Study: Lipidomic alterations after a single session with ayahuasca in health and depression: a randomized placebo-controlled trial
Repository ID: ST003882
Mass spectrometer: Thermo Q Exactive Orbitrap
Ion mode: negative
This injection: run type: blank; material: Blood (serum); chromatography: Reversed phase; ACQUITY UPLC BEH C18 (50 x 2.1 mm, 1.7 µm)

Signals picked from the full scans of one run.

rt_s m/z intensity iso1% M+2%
537 496.339 1.9e5 - -
537 766.287 1.7e5 - -
537 127.040 1.6e5 - -
537 287.150 1.4e5 - -
537 134.865 1.4e5 - -
537 225.113 1.3e5 - -
538 778.587 3.5e5 - -
538 515.281 3.2e5 - -
538 621.262 3.2e5 - -
538 731.477 3.1e5 - -
538 116.328 3.0e5 - -
538 717.462 3.0e5 - -
538 369.301 2.8e5 - -
538 437.026 2.5e5 - -
538 298.157 2.4e5 - -
538 273.134 2.3e5 - -
538 839.574 2.1e5 - -
538 306.026 2.0e5 - -
538 187.134 2.0e5 - -
538 343.176 1.8e5 - -
538 259.155 1.8e5 - -
538 227.092 1.8e5 - -
538 517.302 1.8e5 - -
538 663.530 1.7e5 - -
538 415.233 1.7e5 - -
538 558.303 1.3e5 - -
539 597.218 2.1e5 - -
539 637.305 2.0e5 - -
539 116.204 2.0e5 - -
539 180.066 1.9e5 - -
539 257.239 1.3e5 - -
539 269.013 1.2e5 - -
540 621.299 2.9e5 - -
540 671.296 2.4e5 - -
540 466.574 1.8e5 - -
540 229.108 1.5e5 - -
540 285.207 1.5e5 - -
540 194.989 2.6e5 - -
540 279.039 2.3e5 - -
540 333.155 2.0e5 - -
540 259.119 2.0e5 - -
540 291.008 1.5e5 - -
540 315.928 1.5e5 - -
541 522.238 2.8e5 - -
541 476.985 2.2e5 - -
541 209.004 2.2e5 - -
541 300.263 2.1e5 - -
541 229.144 2.0e5 - -
541 387.203 1.9e5 - -
541 156.005 1.5e5 - -
542 215.010 2.3e5 - -
542 389.290 1.7e5 - -
542 116.080 1.7e5 - -
542 227.129 1.5e5 - -
542 270.252 1.3e5 - -
543 199.134 2.6e5 - -
543 257.103 2.1e5 - -
543 378.059 2.0e5 - -
543 465.253 3.2e5 - -
543 159.103 2.1e5 - -
543 174.992 2.1e5 - -
543 116.579 2.0e5 - -
543 140.973 1.8e5 - -
543 371.208 1.6e5 - -
544 765.287 4.1e5 - -
544 595.276 3.4e5 - -
544 625.286 2.6e5 - -
544 126.905 2.4e5 - -
544 433.209 1.7e5 - -
544 397.331 1.4e5 - -
544 173.045 1.4e5 - -
544 118.041 1.1e5 - -
545 525.309 3.0e5 - -
545 173.082 2.6e5 - -
545 441.018 2.3e5 - -
545 203.029 2.1e5 - -
545 407.187 1.8e5 - -
545 664.321 1.7e5 - -
545 158.989 1.6e5 - -
545 209.934 1.5e5 - -
545 289.129 1.4e5 - -
545 283.192 1.4e5 - -
545 366.993 4.1e5 - -
545 484.265 3.5e5 - -
545 132.868 3.3e5 - -
545 793.568 3.2e5 - -
545 101.061 3.2e5 - -
545 183.103 3.0e5 - -
545 548.315 2.8e5 - -
545 586.334 2.5e5 - -
545 318.995 2.5e5 - -
545 213.015 2.4e5 - -
545 548.259 2.2e5 - -
545 465.244 2.1e5 - -
545 186.114 1.8e5 - -
545 581.515 1.7e5 - -
545 677.290 1.7e5 - -
545 303.145 1.5e5 - -
545 200.945 1.4e5 - -
545 695.248 1.3e5 - -
